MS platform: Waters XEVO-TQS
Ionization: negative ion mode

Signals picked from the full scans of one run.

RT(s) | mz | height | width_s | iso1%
128 | 160.624 | 6.5e6 | 34 | -
128 | 162.481 | 5.6e6 | 32 | -
128 | 161.072 | 5.2e6 | 29 | -
128 | 164.465 | 4.7e6 | 13 | -
128 | 162.353 | 3.7e6 | 32 | -
128 | 164.850 | 3.6e6 | 32 | -
128 | 160.304 | 3.5e6 | 24 | -
128 | 164.722 | 3.0e6 | 29 | -
130 | 132.902 | 7.7e6 | 34 | -
130 | 132.518 | 7.3e6 | 24 | -
130 | 136.488 | 4.2e6 | 16 | -
130 | 136.616 | 3.4e6 | 42 | -
130 | 162.289 | 2.9e6 | 29 | -
130 | 313.054 | 1.8e6 | 18 | -
130 | 92.952 | 1.8e6 | 16 | -
133 | 132.774 | 7.5e6 | 45 | -
133 | 132.582 | 7.2e6 | 24 | -
133 | 132.454 | 5.9e6 | 34 | -
133 | 132.390 | 4.8e6 | 37 | -
133 | 136.552 | 3.8e6 | 16 | -
133 | 430.073 | 3.0e6 | 13 | -
133 | 402.099 | 2.0e6 | 13 | -
133 | 95.128 | 1.8e6 | 11 | -
133 | 136.296 | 1.5e6 | 11 | -
136 | 132.646 | 7.3e6 | 29 | -
136 | 401.715 | 2.6e6 | 21 | -
138 | 94.872 | 2.9e6 | 18 | -
138 | 429.945 | 2.5e6 | 21 | -
138 | 401.779 | 2.3e6 | 16 | -
138 | 402.163 | 2.1e6 | 26 | -
138 | 402.227 | 1.8e6 | 13 | -
141 | 340.261 | 1.6e6 | 16 | -
143 | 136.808 | 5.7e6 | 45 | -
146 | 123.363 | 6.5e6 | 66 | -
146 | 223.877 | 6.0e6 | 26 | -
146 | 223.429 | 5.4e6 | 50 | -
146 | 224.005 | 5.3e6 | 26 | -
146 | 221.636 | 4.9e6 | 26 | -
146 | 225.477 | 3.8e6 | 69 | -
146 | 326.305 | 2.9e6 | 55 | -
149 | 196.092 | 8.0e6 | 13 | -
149 | 199.677 | 7.9e6 | 8 | -
149 | 199.485 | 7.8e6 | 11 | -
149 | 199.741 | 7.8e6 | 11 | -
149 | 223.813 | 6.9e6 | 16 | -
149 | 199.613 | 6.8e6 | 11 | -
149 | 223.621 | 6.7e6 | 18 | -
149 | 199.549 | 6.5e6 | 11 | -
149 | 199.421 | 6.5e6 | 13 | -
149 | 199.933 | 6.3e6 | 11 | -
149 | 195.260 | 6.2e6 | 8 | -
149 | 198.141 | 6.2e6 | 8 | -
149 | 150.765 | 6.2e6 | 50 | -
149 | 283.670 | 6.1e6 | 87 | -
149 | 223.941 | 6.0e6 | 40 | -
149 | 151.021 | 5.9e6 | 82 | -
149 | 221.508 | 5.9e6 | 26 | -
149 | 179.382 | 5.7e6 | 53 | -
149 | 199.997 | 5.5e6 | 11 | -
149 | 284.310 | 5.0e6 | 37 | -
149 | 223.557 | 5.0e6 | 32 | -
149 | 478.403 | 4.6e6 | 37 | -
149 | 150.573 | 4.2e6 | 111 | -
149 | 199.293 | 4.1e6 | 16 | -
149 | 221.444 | 3.9e6 | 29 | -
149 | 199.229 | 3.5e6 | 11 | -
149 | 222.084 | 3.4e6 | 40 | -
149 | 128.101 | 3.4e6 | 16 | -
149 | 326.241 | 3.1e6 | 42 | -
149 | 225.925 | 3.1e6 | 55 | -
151 | 255.566 | 8.0e6 | 92 | -
151 | 221.700 | 5.7e6 | 26 | -
151 | 255.822 | 4.6e6 | 18 | -
151 | 284.438 | 4.2e6 | 108 | -
151 | 225.669 | 4.2e6 | 26 | -
151 | 221.572 | 4.0e6 | 24 | -
151 | 225.861 | 3.6e6 | 32 | -
151 | 225.541 | 3.3e6 | 40 | -
151 | 128.165 | 2.7e6 | 50 | -
151 | 225.413 | 2.5e6 | 40 | -
151 | 451.070 | 2.3e6 | 18 | -
154 | 178.614 | 6.8e6 | 113 | -
154 | 125.412 | 6.1e6 | 58 | -
154 | 223.685 | 6.0e6 | 18 | -
154 | 221.892 | 5.8e6 | 18 | -
154 | 478.531 | 5.2e6 | 103 | -
154 | 221.828 | 5.0e6 | 16 | -
154 | 223.365 | 4.6e6 | 79 | -
154 | 225.285 | 4.0e6 | 11 | -
154 | 478.019 | 4.0e6 | 37 | -
154 | 283.862 | 3.9e6 | 100 | -
154 | 221.316 | 3.5e6 | 18 | -
154 | 223.172 | 3.2e6 | 26 | -
154 | 451.006 | 2.6e6 | 18 | -
154 | 226.053 | 2.6e6 | 21 | -
154 | 451.390 | 2.4e6 | 34 | -
157 | 124.195 | 7.4e6 | 58 | -
157 | 179.318 | 6.5e6 | 100 | -
157 | 225.989 | 4.2e6 | 24 | -
159 | 283.606 | 7.8e6 | 92 | -
159 | 450.302 | 6.8e6 | 90 | -
159 | 256.078 | 4.7e6 | 34 | -
159 | 221.956 | 4.4e6 | 29 | -
159 | 223.237 | 4.2e6 | 26 | -
159 | 221.380 | 3.2e6 | 32 | -
159 | 284.566 | 3.0e6 | 37 | -
159 | 479.427 | 2.1e6 | 32 | -
162 | 150.829 | 5.7e6 | 97 | -
162 | 283.990 | 5.5e6 | 50 | -
162 | 150.637 | 4.9e6 | 47 | -
162 | 126.244 | 4.8e6 | 55 | -
165 | 141.353 | 6.5e6 | 58 | -
165 | 449.789 | 6.5e6 | 42 | -
165 | 223.493 | 4.7e6 | 32 | -
165 | 223.301 | 4.5e6 | 42 | -
165 | 225.605 | 3.6e6 | 32 | -
165 | 451.134 | 3.6e6 | 29 | -
165 | 146.923 | 3.5e6 | 95 | -
165 | 151.341 | 3.3e6 | 74 | -
165 | 61.515 | 3.2e6 | 16 | -
165 | 450.878 | 2.8e6 | 76 | -
165 | 325.857 | 2.3e6 | 40 | -
165 | 179.511 | 1.6e6 | 18 | -
167 | 223.749 | 6.9e6 | 32 | -
167 | 150.957 | 6.8e6 | 113 | -
167 | 147.051 | 5.0e6 | 21 | -
167 | 125.348 | 4.3e6 | 58 | -
167 | 146.859 | 4.0e6 | 58 | -
167 | 336.996 | 2.7e6 | 37 | -
167 | 208.128 | 2.5e6 | 21 | -
167 | 215.298 | 2.1e6 | 24 | -
167 | 312.990 | 1.8e6 | 18 | -
170 | 151.085 | 6.6e6 | 100 | -
170 | 150.701 | 5.6e6 | 58 | -
170 | 314.782 | 4.6e6 | 11 | -
170 | 124.259 | 3.9e6 | 58 | -
170 | 179.447 | 3.6e6 | 108 | -
170 | 303.708 | 3.4e6 | 37 | -
170 | 203.198 | 2.1e6 | 21 | -
170 | 314.398 | 1.6e6 | 21 | -
172 | 178.486 | 4.6e6 | 50 | -
172 | 201.086 | 3.9e6 | 71 | -
172 | 214.210 | 3.9e6 | 42 | -
172 | 146.667 | 3.6e6 | 47 | -
172 | 207.872 | 3.2e6 | 37 | -
172 | 298.778 | 2.8e6 | 47 | -
172 | 314.654 | 2.3e6 | 24 | -
172 | 337.188 | 2.2e6 | 32 | -
175 | 312.606 | 3.3e6 | 34 | -
175 | 204.287 | 3.2e6 | 47 | -
175 | 409.141 | 2.9e6 | 18 | -
175 | 225.349 | 2.6e6 | 47 | -
175 | 479.235 | 2.6e6 | 26 | -
175 | 303.772 | 2.3e6 | 32 | -
175 | 407.092 | 1.9e6 | 29 | -
175 | 479.491 | 1.6e6 | 24 | -
178 | 150.893 | 7.2e6 | 53 | -
178 | 212.289 | 5.4e6 | 53 | -
178 | 151.277 | 5.1e6 | 79 | -
178 | 216.322 | 4.9e6 | 42 | -
178 | 213.185 | 4.3e6 | 53 | -
178 | 146.987 | 3.6e6 | 45 | -
178 | 312.158 | 3.4e6 | 40 | -
178 | 200.701 | 3.3e6 | 45 | -
178 | 213.249 | 2.7e6 | 32 | -
178 | 299.162 | 2.3e6 | 40 | -
178 | 116.320 | 2.3e6 | 103 | -
178 | 299.034 | 2.2e6 | 32 | -
178 | 336.740 | 1.8e6 | 21 | -
178 | 297.498 | 1.7e6 | 21 | -
180 | 216.386 | 8.0e6 | 45 | -
180 | 200.637 | 4.3e6 | 34 | -
180 | 216.258 | 3.2e6 | 34 | -
180 | 296.602 | 3.1e6 | 55 | -
180 | 325.601 | 2.9e6 | 55 | -
180 | 218.115 | 2.4e6 | 29 | -
180 | 294.745 | 1.9e6 | 29 | -
183 | 206.207 | 5.2e6 | 45 | -
183 | 201.150 | 3.9e6 | 37 | -
183 | 312.350 | 3.7e6 | 58 | -
183 | 141.417 | 3.5e6 | 47 | -
183 | 298.458 | 3.2e6 | 29 | -
183 | 201.278 | 2.9e6 | 47 | -
183 | 409.013 | 2.6e6 | 13 | -
183 | 326.049 | 2.1e6 | 32 | -
183 | 150.445 | 1.8e6 | 13 | -
186 | 214.274 | 6.6e6 | 45 | -
186 | 212.353 | 6.5e6 | 50 | -
186 | 215.234 | 4.0e6 | 50 | -
186 | 146.795 | 3.4e6 | 32 | -
186 | 147.244 | 2.8e6 | 37 | -
186 | 298.842 | 2.7e6 | 24 | -
186 | 298.970 | 2.6e6 | 34 | -
186 | 478.915 | 2.1e6 | 42 | -
186 | 337.380 | 2.0e6 | 18 | -
186 | 218.691 | 1.7e6 | 26 | -
188 | 204.159 | 7.4e6 | 50 | -
188 | 215.170 | 7.1e6 | 26 | -
188 | 207.488 | 5.2e6 | 21 | -
188 | 203.262 | 4.4e6 | 40 | -
188 | 212.225 | 3.1e6 | 42 | -
188 | 208.000 | 3.1e6 | 55 | -
188 | 299.290 | 2.2e6 | 26 | -
191 | 140.457 | 7.5e6 | 53 | -
191 | 217.347 | 7.0e6 | 34 | -
191 | 114.336 | 5.5e6 | 55 | -
191 | 217.411 | 4.3e6 | 26 | -
191 | 200.894 | 4.1e6 | 50 | -
191 | 200.958 | 4.1e6 | 53 | -
191 | 140.393 | 3.9e6 | 50 | -
191 | 200.829 | 3.8e6 | 45 | -
191 | 146.603 | 3.3e6 | 87 | -
191 | 298.906 | 3.3e6 | 34 | -
191 | 200.573 | 3.2e6 | 47 | -
191 | 201.214 | 3.0e6 | 55 | -
191 | 208.128 | 2.6e6 | 11 | -
191 | 125.284 | 2.5e6 | 21 | -
191 | 217.475 | 2.4e6 | 24 | -
194 | 203.326 | 7.0e6 | 34 | -
194 | 151.149 | 5.8e6 | 97 | -
194 | 151.213 | 4.8e6 | 108 | -
194 | 201.022 | 4.0e6 | 63 | -
194 | 207.808 | 3.8e6 | 50 | -
194 | 312.542 | 3.7e6 | 21 | -
194 | 312.862 | 2.3e6 | 61 | -
196 | 127.845 | 7.2e6 | 11 | -
196 | 127.781 | 5.8e6 | 21 | -
196 | 127.973 | 4.7e6 | 16 | -
196 | 61.899 | 4.6e6 | 82 | -
196 | 312.414 | 4.2e6 | 69 | -
196 | 128.037 | 4.2e6 | 11 | -
196 | 207.744 | 3.9e6 | 37 | -
196 | 312.094 | 3.5e6 | 74 | -
196 | 312.798 | 3.4e6 | 69 | -
196 | 312.670 | 3.3e6 | 84 | -
196 | 303.579 | 2.9e6 | 42 | -
196 | 312.926 | 2.7e6 | 63 | -
196 | 62.283 | 2.4e6 | 40 | -
196 | 303.516 | 2.2e6 | 29 | -
196 | 478.851 | 2.1e6 | 26 | -
196 | 295.001 | 1.9e6 | 26 | -
199 | 62.027 | 6.2e6 | 37 | -
199 | 450.494 | 6.1e6 | 47 | -
199 | 61.515 | 5.5e6 | 21 | -
199 | 127.909 | 5.4e6 | 24 | -
199 | 62.155 | 5.3e6 | 47 | -
199 | 61.771 | 5.0e6 | 34 | -
199 | 128.101 | 4.9e6 | 18 | -
199 | 61.643 | 4.8e6 | 32 | -
199 | 61.963 | 4.5e6 | 84 | -
199 | 61.835 | 4.2e6 | 71 | -
199 | 256.526 | 2.6e6 | 63 | -
199 | 340.133 | 2.2e6 | 21 | -
199 | 340.069 | 1.6e6 | 24 | -
201 | 450.045 | 7.6e6 | 40 | -
201 | 450.173 | 7.3e6 | 87 | -
201 | 450.430 | 6.5e6 | 61 | -
201 | 338.725 | 6.2e6 | 21 | -
201 | 256.014 | 5.2e6 | 37 | -
201 | 324.513 | 4.7e6 | 29 | -
201 | 312.286 | 4.5e6 | 34 | -
201 | 150.509 | 4.0e6 | 69 | -
201 | 284.502 | 3.7e6 | 103 | -
201 | 310.493 | 3.4e6 | 92 | -
201 | 339.557 | 2.8e6 | 58 | -
201 | 325.729 | 2.5e6 | 40 | -
201 | 479.491 | 2.2e6 | 29 | -
201 | 325.985 | 1.8e6 | 45 | -
204 | 449.917 | 7.7e6 | 40 | -
204 | 450.366 | 7.1e6 | 32 | -
204 | 178.550 | 6.5e6 | 45 | -
204 | 478.339 | 6.5e6 | 26 | -
204 | 449.853 | 6.2e6 | 37 | -
204 | 478.467 | 6.0e6 | 21 | -
204 | 284.054 | 5.9e6 | 34 | -
204 | 478.147 | 5.5e6 | 37 | -
204 | 478.083 | 5.2e6 | 47 | -
204 | 477.891 | 4.9e6 | 29 | -
204 | 61.707 | 4.9e6 | 40 | -
204 | 61.579 | 4.0e6 | 42 | -
204 | 449.661 | 3.8e6 | 32 | -
204 | 449.597 | 3.4e6 | 16 | -
204 | 451.390 | 3.3e6 | 37 | -
204 | 297.370 | 3.0e6 | 21 | -
204 | 284.630 | 2.8e6 | 24 | -
204 | 311.582 | 2.7e6 | 76 | -
204 | 326.113 | 2.7e6 | 16 | -
204 | 478.979 | 2.5e6 | 53 | -
204 | 297.498 | 2.1e6 | 16 | -
207 | 338.917 | 7.9e6 | 18 | -
207 | 450.109 | 6.9e6 | 47 | -
207 | 449.725 | 5.1e6 | 37 | -
207 | 339.365 | 5.0e6 | 45 | -
207 | 256.206 | 4.5e6 | 26 | -
207 | 283.926 | 4.2e6 | 66 | -
207 | 477.827 | 4.2e6 | 40 | -
207 | 256.334 | 4.1e6 | 84 | -
207 | 62.219 | 4.0e6 | 79 | -
207 | 451.006 | 3.0e6 | 42 | -
207 | 451.454 | 2.9e6 | 26 | -
207 | 450.942 | 2.7e6 | 90 | -
207 | 254.542 | 2.6e6 | 45 | -
207 | 451.518 | 2.2e6 | 26 | -
207 | 311.774 | 2.0e6 | 16 | -
207 | 479.299 | 1.7e6 | 42 | -
207 | 94.680 | 1.5e6 | 18 | -
209 | 311.326 | 8.0e6 | 26 | -
209 | 478.211 | 6.6e6 | 29 | -
209 | 339.045 | 6.5e6 | 32 | -
209 | 120.930 | 5.8e6 | 21 | -
209 | 338.661 | 5.7e6 | 18 | -
209 | 62.091 | 5.4e6 | 50 | -
209 | 283.798 | 5.1e6 | 90 | -
209 | 284.374 | 4.8e6 | 61 | -
209 | 450.558 | 4.5e6 | 47 | -
209 | 256.270 | 4.5e6 | 37 | -
209 | 477.763 | 3.6e6 | 29 | -
209 | 450.686 | 3.5e6 | 79 | -
209 | 312.222 | 3.3e6 | 105 | -
209 | 451.070 | 3.2e6 | 69 | -
209 | 450.814 | 3.0e6 | 87 | -
209 | 325.921 | 2.9e6 | 26 | -
209 | 134.951 | 2.4e6 | 18 | -
209 | 311.966 | 2.1e6 | 29 | -
209 | 179.959 | 1.9e6 | 18 | -
209 | 268.946 | 1.6e6 | 18 | -
209 | 311.838 | 1.5e6 | 16 | -
212 | 324.705 | 8.0e6 | 34 | -
212 | 120.866 | 7.0e6 | 16 | -
212 | 121.122 | 6.7e6 | 16 | -
212 | 121.186 | 6.1e6 | 16 | -
212 | 284.246 | 5.8e6 | 34 | -
212 | 255.630 | 5.7e6 | 32 | -
212 | 477.955 | 4.3e6 | 90 | -
212 | 121.250 | 4.1e6 | 24 | -
212 | 256.462 | 3.7e6 | 69 | -
212 | 165.426 | 3.7e6 | 21 | -
212 | 478.659 | 3.3e6 | 76 | -
212 | 326.241 | 2.7e6 | 42 | -
212 | 135.143 | 2.5e6 | 16 | -
212 | 134.823 | 2.5e6 | 26 | -
212 | 284.566 | 2.5e6 | 47 | -
212 | 325.665 | 2.2e6 | 55 | -
212 | 479.363 | 2.2e6 | 47 | -
212 | 95.064 | 2.1e6 | 18 | -
215 | 449.981 | 6.7e6 | 61 | -
215 | 121.058 | 6.4e6 | 16 | -
215 | 311.454 | 6.0e6 | 32 | -
215 | 120.802 | 5.8e6 | 13 | -
215 | 478.275 | 5.7e6 | 26 | -
215 | 284.118 | 5.5e6 | 32 | -
215 | 120.738 | 5.3e6 | 24 | -
215 | 120.994 | 5.3e6 | 21 | -
215 | 165.362 | 5.2e6 | 24 | -
215 | 283.734 | 4.4e6 | 37 | -
215 | 120.610 | 4.0e6 | 21 | -
215 | 121.314 | 3.7e6 | 16 | -
215 | 164.401 | 3.7e6 | 24 | -
215 | 325.857 | 3.1e6 | 29 | -
215 | 451.198 | 3.0e6 | 29 | -
215 | 120.546 | 2.9e6 | 26 | -
215 | 311.646 | 2.8e6 | 29 | -
215 | 451.326 | 2.5e6 | 82 | -
215 | 135.015 | 1.9e6 | 34 | -
217 | 120.674 | 5.5e6 | 24 | -
217 | 61.451 | 2.5e6 | 24 | -
217 | 311.710 | 2.4e6 | 50 | -
217 | 312.030 | 2.3e6 | 58 | -
217 | 477.699 | 2.2e6 | 40 | -
220 | 256.142 | 4.5e6 | 53 | -
220 | 478.595 | 4.2e6 | 116 | -
220 | 478.723 | 4.1e6 | 37 | -
220 | 478.787 | 2.5e6 | 29 | -
220 | 221.700 | 2.2e6 | 16 | -
220 | 225.669 | 1.7e6 | 18 | -
220 | 337.380 | 1.4e6 | 13 | -
222 | 223.429 | 2.4e6 | 34 | -
225 | 365.227 | 3.1e6 | 16 | -
225 | 223.301 | 2.3e6 | 21 | -
225 | 364.779 | 2.3e6 | 37 | -
225 | 478.915 | 2.2e6 | 26 | -
225 | 479.235 | 2.2e6 | 42 | -
225 | 223.172 | 2.0e6 | 32 | -
225 | 221.380 | 1.7e6 | 21 | -
225 | 337.444 | 1.7e6 | 16 | -
228 | 211.137 | 4.3e6 | 26 | -
228 | 365.291 | 2.2e6 | 18 | -
228 | 223.237 | 2.1e6 | 26 | -
230 | 147.115 | 3.6e6 | 29 | -
230 | 207.488 | 3.2e6 | 55 | -
230 | 146.539 | 2.5e6 | 97 | -
233 | 297.050 | 3.8e6 | 45 | -
233 | 146.731 | 3.2e6 | 113 | -
233 | 305.116 | 2.5e6 | 16 | -
233 | 301.211 | 2.3e6 | 42 | -
233 | 305.500 | 1.8e6 | 11 | -
233 | 304.604 | 1.8e6 | 13 | -
236 | 123.427 | 7.3e6 | 53 | -
236 | 210.945 | 4.6e6 | 45 | -
236 | 298.650 | 3.8e6 | 37 | -
